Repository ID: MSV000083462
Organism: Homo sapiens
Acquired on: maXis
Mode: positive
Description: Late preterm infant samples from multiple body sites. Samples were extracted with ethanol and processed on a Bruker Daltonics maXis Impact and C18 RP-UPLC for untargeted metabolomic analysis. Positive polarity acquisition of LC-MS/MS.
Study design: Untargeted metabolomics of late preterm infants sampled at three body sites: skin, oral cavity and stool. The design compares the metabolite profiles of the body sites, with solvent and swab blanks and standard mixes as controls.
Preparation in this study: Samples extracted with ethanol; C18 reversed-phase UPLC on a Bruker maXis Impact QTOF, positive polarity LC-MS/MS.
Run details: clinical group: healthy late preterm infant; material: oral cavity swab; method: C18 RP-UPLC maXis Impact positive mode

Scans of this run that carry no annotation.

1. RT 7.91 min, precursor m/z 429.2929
|Peak m/z|Height|
|:-:|:-:|
|107.089|103|
|125.062|49|
|125.097|269|
|126.104|67|
|149.061|51|
|151.078|406|
|179.074|471|
|197.086|359|
|207.068|122|
|225.079|678|
|226.083|73|
|427.347|999|

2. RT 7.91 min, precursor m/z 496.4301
|Peak m/z|Height|
|:-:|:-:|
|85.104|252|
|89.061|971|
|90.066|194|
|133.087|999|
|154.090|388|
|177.116|662|
|195.129|214|
|261.112|425|
|283.181|493|
|439.207|214|
|493.338|423|
|494.337|267|
|494.575|752|

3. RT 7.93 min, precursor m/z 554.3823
|Peak m/z|Height|
|:-:|:-:|
|99.083|17|
|117.096|18|
|133.090|26|
|175.136|18|
|233.179|10|
|249.109|16|
|313.206|10|
|331.218|12|
|337.111|11|
|447.298|14|
|505.317|12|
|551.340|27|
|551.380|26|
|551.645|16|
|551.867|26|
|552.377|11|
|554.382|999|

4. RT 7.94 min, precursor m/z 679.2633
|Peak m/z|Height|
|:-:|:-:|
|184.077|26|
|337.111|476|
|338.116|68|
|365.143|999|
|366.146|207|
|367.150|33|
|677.494|693|

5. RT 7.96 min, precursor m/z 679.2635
|Peak m/z|Height|
|:-:|:-:|
|184.075|35|
|337.110|464|
|338.114|75|
|365.143|999|
|366.147|221|
|367.152|32|
|677.493|378|

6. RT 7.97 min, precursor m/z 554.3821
|Peak m/z|Height|
|:-:|:-:|
|87.045|14|
|117.093|25|
|133.090|14|
|175.135|14|
|177.118|15|
|313.206|15|
|313.283|16|
|371.246|22|
|389.254|23|
|447.299|31|
|505.342|15|
|551.370|66|
|551.645|20|
|552.299|20|
|552.365|36|
|554.384|999|

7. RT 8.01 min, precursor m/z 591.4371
|Peak m/z|Height|
|:-:|:-:|
|411.370|999|
|412.373|320|
|413.376|40|
|429.382|43|
|589.439|223|

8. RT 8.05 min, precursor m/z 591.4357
|Peak m/z|Height|
|:-:|:-:|
|411.371|442|
|412.373|155|
|413.376|22|
|589.440|999|

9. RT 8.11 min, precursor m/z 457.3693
|Peak m/z|Height|
|:-:|:-:|
|121.103|127|
|133.104|88|
|135.117|65|
|147.119|77|
|149.061|56|
|175.151|74|
|215.144|64|
|261.117|57|
|287.240|60|
|355.197|61|
|421.355|619|
|422.354|199|
|437.352|128|
|438.351|63|
|439.365|181|
|440.364|83|
|455.311|101|
|455.360|999|

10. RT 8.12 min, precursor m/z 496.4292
|Peak m/z|Height|
|:-:|:-:|
|85.101|124|
|89.062|492|
|133.087|551|
|177.116|172|
|283.177|174|
|329.086|105|
|339.230|98|
|365.197|669|
|366.206|101|
|385.156|348|
|411.327|87|
|439.196|116|
|441.219|999|
|442.222|250|
|443.225|174|
|493.334|188|
|494.332|147|
|494.573|389|

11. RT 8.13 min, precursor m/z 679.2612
|Peak m/z|Height|
|:-:|:-:|
|184.077|49|
|337.110|484|
|338.115|121|
|365.143|999|
|366.146|221|
|367.143|31|
|514.426|21|
|677.485|22|

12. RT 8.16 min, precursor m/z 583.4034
|Peak m/z|Height|
|:-:|:-:|
|99.082|13|
|117.092|24|
|175.135|16|
|186.129|8|
|227.135|10|
|267.157|8|
|277.073|8|
|313.205|10|
|337.112|9|
|389.257|8|
|447.308|15|
|483.374|14|
|505.345|16|
|558.033|17|
|580.395|23|
|580.894|12|
|581.395|10|
|583.405|999|

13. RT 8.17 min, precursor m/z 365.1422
|Peak m/z|Height|
|:-:|:-:|
|105.036|40|
|243.105|81|
|365.142|999|

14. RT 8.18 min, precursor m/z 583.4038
|Peak m/z|Height|
|:-:|:-:|
|117.093|27|
|175.135|14|
|233.178|10|
|267.161|18|
|313.204|13|
|317.183|9|
|337.106|9|
|389.257|19|
|447.299|13|
|483.385|15|
|505.349|15|
|558.027|15|
|563.398|12|
|564.383|9|
|580.396|35|
|580.894|27|
|581.380|10|
|583.403|999|

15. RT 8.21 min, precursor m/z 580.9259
|Peak m/z|Height|
|:-:|:-:|
|117.093|203|
|149.065|105|
|175.134|196|
|180.992|472|
|219.011|152|
|235.006|396|
|244.988|278|
|263.000|999|
|267.161|245|
|268.164|129|
|319.062|271|
|337.111|201|
|371.247|134|
|389.253|161|
|447.300|167|
|483.375|118|
|505.340|171|
|579.349|113|

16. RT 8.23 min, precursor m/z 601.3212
|Peak m/z|Height|
|:-:|:-:|
|177.031|30|
|179.071|150|
|259.038|150|
|315.102|387|
|316.105|58|
|365.141|18|
|443.188|44|
|445.207|18|
|471.183|109|
|472.184|26|
|499.251|103|
|500.254|30|
|501.267|48|
|527.246|169|
|528.252|43|
|545.258|190|
|546.263|42|
|601.321|999|

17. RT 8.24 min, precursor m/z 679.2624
|Peak m/z|Height|
|:-:|:-:|
|101.072|26|
|184.074|32|
|337.110|468|
|338.113|70|
|339.114|20|
|365.143|999|
|366.146|189|
|367.145|34|

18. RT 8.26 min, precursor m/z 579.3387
|Peak m/z|Height|
|:-:|:-:|
|152.997|72|
|162.982|82|
|180.993|483|
|199.003|102|
|216.994|69|
|219.008|86|
|235.004|351|
|237.056|95|
|244.989|205|
|263.000|999|
|264.002|89|
|281.011|41|
|291.068|39|
|293.121|36|
|319.063|135|
|375.127|55|
|393.136|55|
|449.201|73|

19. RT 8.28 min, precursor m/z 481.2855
|Peak m/z|Height|
|:-:|:-:|
|423.204|72|
|425.228|65|
|479.277|150|
|479.337|112|
|481.285|999|

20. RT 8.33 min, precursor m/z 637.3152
|Peak m/z|Height|
|:-:|:-:|
|147.119|79|
|189.167|21|
|239.050|62|
|295.112|32|
|325.203|83|
|337.029|321|
|337.111|65|
|338.032|55|
|355.040|21|
|393.092|442|
|394.094|86|
|469.125|53|
|525.188|334|
|526.194|89|
|581.252|999|
|582.257|360|
|583.258|60|
|637.317|372|

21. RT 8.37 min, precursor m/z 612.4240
|Peak m/z|Height|
|:-:|:-:|
|117.093|34|
|155.073|20|
|175.134|20|
|179.070|16|
|180.993|42|
|259.039|19|
|269.138|20|
|283.267|22|
|315.104|59|
|317.179|13|
|331.096|11|
|389.179|13|
|389.260|24|
|505.343|12|
|543.240|16|
|561.257|17|
|609.413|25|
|612.424|999|

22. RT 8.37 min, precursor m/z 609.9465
|Peak m/z|Height|
|:-:|:-:|
|99.009|233|
|115.079|163|
|117.093|999|
|143.040|159|
|175.136|601|
|180.995|537|
|233.179|535|
|267.161|272|
|283.265|416|
|313.201|192|
|337.107|205|
|353.065|181|
|389.254|389|
|409.135|196|
|447.302|220|
|505.339|205|
|607.380|165|
|607.424|361|

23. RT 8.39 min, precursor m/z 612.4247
|Peak m/z|Height|
|:-:|:-:|
|117.093|23|
|175.137|17|
|179.071|12|
|180.992|27|
|209.062|11|
|233.178|14|
|259.036|15|
|265.124|10|
|269.136|16|
|313.204|12|
|315.102|20|
|389.261|13|
|447.299|15|
|561.252|10|
|563.386|10|
|609.338|16|
|609.415|22|
|612.425|999|

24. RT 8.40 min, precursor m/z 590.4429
|Peak m/z|Height|
|:-:|:-:|
|87.046|213|
|99.082|114|
|108.087|192|
|115.077|105|
|117.092|519|
|157.126|274|
|175.135|349|
|180.994|135|
|189.115|100|
|209.060|157|
|227.096|89|
|233.176|110|
|265.127|138|
|379.215|202|
|397.227|125|
|411.371|82|
|587.422|999|
|588.418|437|

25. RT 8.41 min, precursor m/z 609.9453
|Peak m/z|Height|
|:-:|:-:|
|115.076|284|
|117.093|999|
|175.136|654|
|180.992|646|
|199.005|185|
|209.061|180|
|233.180|212|
|267.162|242|
|283.269|235|
|313.202|219|
|331.214|347|
|371.246|229|
|389.258|357|
|390.269|196|
|447.299|312|
|505.346|341|
|563.384|269|
|607.423|435|

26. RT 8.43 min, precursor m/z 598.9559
|Peak m/z|Height|
|:-:|:-:|
|89.061|342|
|108.084|254|
|115.076|460|
|117.093|999|
|133.088|620|
|175.136|844|
|177.114|427|
|180.993|399|
|233.180|250|
|313.206|289|
|315.102|317|
|331.212|344|
|365.143|353|
|371.243|315|
|389.257|734|
|447.300|956|
|505.340|729|
|563.384|555|

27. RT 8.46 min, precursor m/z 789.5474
|Peak m/z|Height|
|:-:|:-:|
|86.097|13|
|184.076|268|
|185.083|16|
|309.285|53|
|310.289|36|
|311.291|13|
|337.116|25|
|445.235|28|
|475.325|16|
|477.352|13|
|551.331|28|
|603.537|24|
|605.559|18|
|606.558|14|
|786.529|17|
|786.620|16|
|787.453|17|
|789.546|999|

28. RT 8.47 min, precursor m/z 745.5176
|Peak m/z|Height|
|:-:|:-:|
|95.086|5|
|184.076|156|
|185.079|9|
|309.282|18|
|310.286|17|
|311.291|11|
|321.239|5|
|337.113|8|
|603.546|13|
|604.546|5|
|605.548|7|
|743.417|8|
|743.480|16|
|745.520|999|

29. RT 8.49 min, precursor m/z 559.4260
|Peak m/z|Height|
|:-:|:-:|
|101.062|23|
|133.089|23|
|177.116|24|
|223.065|25|
|337.107|34|
|557.403|31|
|559.426|999|

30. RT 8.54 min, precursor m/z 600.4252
|Peak m/z|Height|
|:-:|:-:|
|97.065|108|
|99.082|122|
|115.077|999|
|116.080|68|
|157.126|76|
|173.117|71|
|231.161|109|
|289.207|68|
|311.187|78|
|329.191|73|
|365.100|99|
|365.141|337|
|369.230|103|
|387.243|259|
|445.278|116|
|503.322|68|
|561.367|86|
|597.407|129|

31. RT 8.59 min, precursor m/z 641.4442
|Peak m/z|Height|
|:-:|:-:|
|117.093|40|
|175.136|18|
|186.128|8|
|233.176|16|
|291.220|9|
|297.280|15|
|325.204|68|
|326.208|18|
|331.212|9|
|337.108|48|
|371.245|12|
|389.260|17|
|447.298|20|
|505.347|14|
|563.384|9|
|621.421|9|
|639.396|12|
|641.445|999|

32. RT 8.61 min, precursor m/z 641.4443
|Peak m/z|Height|
|:-:|:-:|
|115.076|8|
|117.092|24|
|157.109|9|
|157.124|9|
|175.136|20|
|186.127|8|
|233.179|9|
|313.203|12|
|325.202|40|
|331.214|13|
|337.107|33|
|389.257|22|
|447.296|21|
|505.343|11|
|563.387|19|
|621.432|10|
|638.430|9|
|641.445|999|

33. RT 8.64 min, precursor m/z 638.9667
|Peak m/z|Height|
|:-:|:-:|
|117.092|665|
|157.105|159|
|175.136|435|
|186.129|208|
|233.179|242|
|291.220|152|
|303.146|192|
|313.205|194|
|325.203|999|
|331.215|170|
|337.110|648|
|338.114|149|
|389.253|442|
|447.303|437|
|505.342|418|
|563.388|234|
|621.427|298|
|635.431|127|

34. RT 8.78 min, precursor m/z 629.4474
|Peak m/z|Height|
|:-:|:-:|
|87.045|37|
|115.076|353|
|173.123|44|
|185.123|40|
|283.272|42|
|311.180|64|
|387.240|56|
|440.382|37|
|445.286|43|
|503.325|49|
|505.342|50|
|603.416|55|
|604.413|38|
|626.420|999|
|626.846|39|
|626.923|665|
|627.424|371|
|627.923|82|

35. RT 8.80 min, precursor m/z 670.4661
|Peak m/z|Height|
|:-:|:-:|
|117.093|55|
|157.107|12|
|175.135|17|
|186.128|12|
|233.180|15|
|313.198|12|
|325.201|9|
|331.215|9|
|365.140|18|
|371.247|11|
|389.259|26|
|447.299|24|
|505.340|19|
|563.384|10|
|621.427|15|
|650.616|10|
|667.517|9|
|670.466|999|

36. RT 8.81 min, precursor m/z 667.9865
|Peak m/z|Height|
|:-:|:-:|
|117.093|999|
|157.122|266|
|175.135|630|
|186.127|533|
|233.180|443|
|280.267|249|
|291.221|242|
|298.276|199|
|325.204|321|
|331.214|229|
|365.142|416|
|389.254|716|
|447.298|852|
|505.340|630|
|563.386|360|
|621.424|644|
|650.619|229|
|664.472|200|

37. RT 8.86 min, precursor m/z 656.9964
|Peak m/z|Height|
|:-:|:-:|
|99.082|233|
|108.088|169|
|115.077|456|
|117.092|999|
|157.106|207|
|157.124|302|
|175.135|808|
|233.179|430|
|313.203|305|
|331.213|269|
|339.115|182|
|389.257|874|
|390.261|166|
|447.298|764|
|505.340|651|
|563.382|445|
|564.388|158|
|621.425|459|

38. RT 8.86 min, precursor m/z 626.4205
|Peak m/z|Height|
|:-:|:-:|
|478.997|34|
|540.014|27|
|541.016|84|
|542.018|20|
|559.024|40|
|622.041|30|
|623.039|999|
|624.041|254|
|626.420|214|

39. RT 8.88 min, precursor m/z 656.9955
|Peak m/z|Height|
|:-:|:-:|
|108.088|143|
|115.077|999|
|117.092|781|
|157.124|242|
|175.135|606|
|233.177|210|
|313.202|228|
|331.213|259|
|337.108|166|
|371.244|145|
|387.235|169|
|389.257|540|
|445.284|201|
|447.298|534|
|505.345|445|
|563.385|465|
|621.434|291|
|654.514|147|

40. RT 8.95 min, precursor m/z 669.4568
|Peak m/z|Height|
|:-:|:-:|
|115.077|72|
|117.091|15|
|173.118|16|
|175.132|15|
|185.116|13|
|197.012|44|
|214.139|15|
|215.020|22|
|280.270|15|
|325.202|16|
|365.140|40|
|447.297|23|
|503.327|14|
|650.608|26|
|666.758|25|
|667.097|30|
|667.420|25|
|669.459|999|

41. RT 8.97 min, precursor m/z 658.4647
|Peak m/z|Height|
|:-:|:-:|
|115.077|412|
|157.125|51|
|173.119|63|
|175.134|59|
|311.187|73|
|337.106|57|
|369.231|45|
|387.239|141|
|445.283|108|
|447.306|55|
|503.320|51|
|561.365|68|
|619.412|42|
|632.425|47|
|655.442|999|
|655.941|739|
|656.446|450|
|656.942|128|

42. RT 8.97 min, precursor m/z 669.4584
|Peak m/z|Height|
|:-:|:-:|
|115.078|51|
|197.008|42|
|262.253|34|
|280.265|26|
|311.191|31|
|325.202|71|
|337.105|26|
|365.140|67|
|366.145|30|
|387.236|39|
|445.285|35|
|632.610|27|
|650.617|47|
|666.510|26|
|666.764|47|
|667.102|36|
|667.431|31|
|669.458|999|

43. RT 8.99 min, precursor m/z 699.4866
|Peak m/z|Height|
|:-:|:-:|
|117.092|39|
|157.106|11|
|175.136|27|
|184.075|271|
|186.126|24|
|233.178|18|
|311.298|23|
|313.204|12|
|331.210|13|
|339.293|22|
|389.257|39|
|447.299|35|
|505.342|30|
|563.382|24|
|621.431|14|
|622.428|10|
|679.471|17|
|699.487|999|

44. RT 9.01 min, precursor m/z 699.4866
|Peak m/z|Height|
|:-:|:-:|
|117.092|42|
|157.105|18|
|157.124|9|
|175.136|22|
|184.075|165|
|186.126|15|
|215.149|10|
|233.181|10|
|313.202|12|
|331.212|12|
|339.295|18|
|389.256|40|
|447.297|36|
|505.341|21|
|563.381|18|
|621.427|21|
|679.462|14|
|699.487|999|

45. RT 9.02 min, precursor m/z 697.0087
|Peak m/z|Height|
|:-:|:-:|
|99.082|177|
|117.092|999|
|157.106|301|
|157.122|301|
|175.135|725|
|186.127|522|
|233.178|544|
|313.202|230|
|331.213|406|
|389.253|702|
|390.255|287|
|447.300|799|
|448.305|275|
|505.341|553|
|563.384|592|
|621.430|455|
|679.472|366|
|680.473|246|

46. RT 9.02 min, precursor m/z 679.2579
|Peak m/z|Height|
|:-:|:-:|
|87.047|38|
|99.082|25|
|108.087|51|
|115.077|21|
|117.093|74|
|137.110|21|
|157.125|40|
|175.136|64|
|233.177|24|
|337.108|492|
|338.111|84|
|365.140|999|
|366.144|219|
|367.147|33|

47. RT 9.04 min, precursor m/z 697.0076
|Peak m/z|Height|
|:-:|:-:|
|115.077|270|
|117.092|999|
|157.108|345|
|157.122|277|
|175.135|899|
|186.127|305|
|233.176|304|
|313.204|295|
|331.215|284|
|389.254|955|
|447.299|888|
|448.299|209|
|505.343|694|
|506.346|234|
|563.380|702|
|621.425|465|
|622.428|218|
|679.464|391|

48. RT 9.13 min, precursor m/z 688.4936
|Peak m/z|Height|
|:-:|:-:|
|97.067|128|
|115.077|999|
|117.092|229|
|157.124|135|
|175.137|130|
|311.188|139|
|369.233|122|
|387.240|256|
|389.252|158|
|445.281|229|
|447.298|166|
|503.326|179|
|505.340|165|
|561.366|144|
|563.377|151|
|621.428|143|
|684.961|190|
|685.463|165|

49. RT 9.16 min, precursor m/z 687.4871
|Peak m/z|Height|
|:-:|:-:|
|115.077|514|
|117.093|89|
|157.123|48|
|173.120|92|
|175.136|57|
|231.163|62|
|311.182|95|
|329.198|66|
|387.239|157|
|389.253|61|
|445.281|129|
|503.321|63|
|505.343|47|
|561.358|55|
|684.461|999|
|684.962|904|
|685.466|421|
|685.972|176|

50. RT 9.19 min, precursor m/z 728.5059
|Peak m/z|Height|
|:-:|:-:|
|117.092|65|
|157.105|22|
|175.137|29|
|184.075|52|
|186.126|23|
|331.213|17|
|339.295|17|
|389.257|33|
|447.297|37|
|505.340|31|
|563.383|25|
|621.425|22|
|724.978|72|
|725.489|94|
|725.838|87|
|726.171|54|
|726.512|36|
|728.506|999|

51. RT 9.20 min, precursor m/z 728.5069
|Peak m/z|Height|
|:-:|:-:|
|117.092|40|
|157.105|15|
|175.134|24|
|184.075|26|
|186.127|16|
|233.177|21|
|313.205|16|
|389.254|31|
|447.298|27|
|505.344|32|
|563.382|37|
|621.427|22|
|679.468|23|
|724.977|41|
|725.506|50|
|725.840|50|
|726.176|34|
|728.506|999|

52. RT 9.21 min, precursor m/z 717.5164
|Peak m/z|Height|
|:-:|:-:|
|115.076|312|
|117.092|999|
|157.105|294|
|157.124|261|
|175.136|916|
|184.075|388|
|186.127|411|
|233.176|468|
|313.201|249|
|331.214|316|
|371.246|223|
|389.255|703|
|447.298|859|
|505.339|896|
|563.384|600|
|575.513|263|
|621.422|488|
|679.469|427|

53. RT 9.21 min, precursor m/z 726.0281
|Peak m/z|Height|
|:-:|:-:|
|117.093|806|
|157.104|433|
|157.121|242|
|175.134|815|
|186.125|526|
|233.177|553|
|313.200|263|
|331.214|336|
|361.277|324|
|389.254|661|
|447.298|814|
|505.341|599|
|563.383|643|
|564.383|237|
|621.423|436|
|679.472|383|
|723.402|308|
|724.475|999|

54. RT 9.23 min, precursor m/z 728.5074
|Peak m/z|Height|
|:-:|:-:|
|117.093|35|
|157.106|15|
|175.135|31|
|186.128|13|
|233.178|18|
|313.203|13|
|331.212|15|
|389.254|36|
|447.298|38|
|505.341|34|
|563.382|31|
|621.424|27|
|679.469|21|
|724.976|13|
|725.495|29|
|725.843|24|
|726.173|24|
|728.508|999|

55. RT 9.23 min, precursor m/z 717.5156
|Peak m/z|Height|
|:-:|:-:|
|99.081|243|
|115.077|247|
|117.093|999|
|157.106|258|
|157.122|262|
|175.136|702|
|184.075|212|
|186.126|289|
|233.178|384|
|313.202|323|
|331.213|317|
|389.255|716|
|447.297|960|
|505.341|737|
|506.342|216|
|563.383|580|
|621.424|507|
|679.469|498|

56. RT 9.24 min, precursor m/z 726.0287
|Peak m/z|Height|
|:-:|:-:|
|117.093|897|
|157.107|383|
|175.135|744|
|186.127|518|
|233.177|606|
|313.202|343|
|331.214|248|
|361.278|280|
|389.255|999|
|447.299|977|
|448.299|240|
|505.342|767|
|506.348|239|
|563.384|807|
|621.424|655|
|679.466|645|
|723.400|370|
|724.476|799|

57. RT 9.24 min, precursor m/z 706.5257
|Peak m/z|Height|
|:-:|:-:|
|87.046|127|
|99.082|158|
|101.099|43|
|108.087|292|
|115.077|168|
|117.092|382|
|137.108|136|
|157.125|209|
|175.135|258|
|184.075|746|
|185.079|47|
|233.178|147|
|337.106|44|
|365.141|999|
|366.146|165|
|563.541|46|
|702.963|114|
|703.470|126|

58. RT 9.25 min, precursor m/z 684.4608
|Peak m/z|Height|
|:-:|:-:|
|87.046|51|
|99.081|19|
|337.111|44|
|338.116|38|
|339.113|38|
|365.138|31|
|366.144|69|
|367.147|82|
|389.251|20|
|417.252|27|
|661.459|27|
|661.962|40|
|679.469|25|
|680.951|139|
|681.447|65|
|681.952|35|
|682.450|36|
|684.461|999|

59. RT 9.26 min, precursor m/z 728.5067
|Peak m/z|Height|
|:-:|:-:|
|117.092|29|
|157.105|17|
|175.135|25|
|186.127|17|
|233.178|18|
|313.202|13|
|331.214|16|
|389.255|41|
|447.297|45|
|505.342|40|
|563.383|31|
|564.386|13|
|621.425|29|
|679.469|25|
|725.508|25|
|725.841|24|
|726.176|14|
|728.507|999|

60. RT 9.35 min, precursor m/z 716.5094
|Peak m/z|Height|
|:-:|:-:|
|115.076|230|
|117.093|96|
|175.134|49|
|184.075|94|
|313.207|57|
|387.238|120|
|389.254|58|
|409.271|48|
|438.293|56|
|445.279|63|
|447.298|73|
|503.322|62|
|505.338|53|
|690.481|73|
|713.482|999|
|713.986|930|
|714.485|442|
|714.989|145|
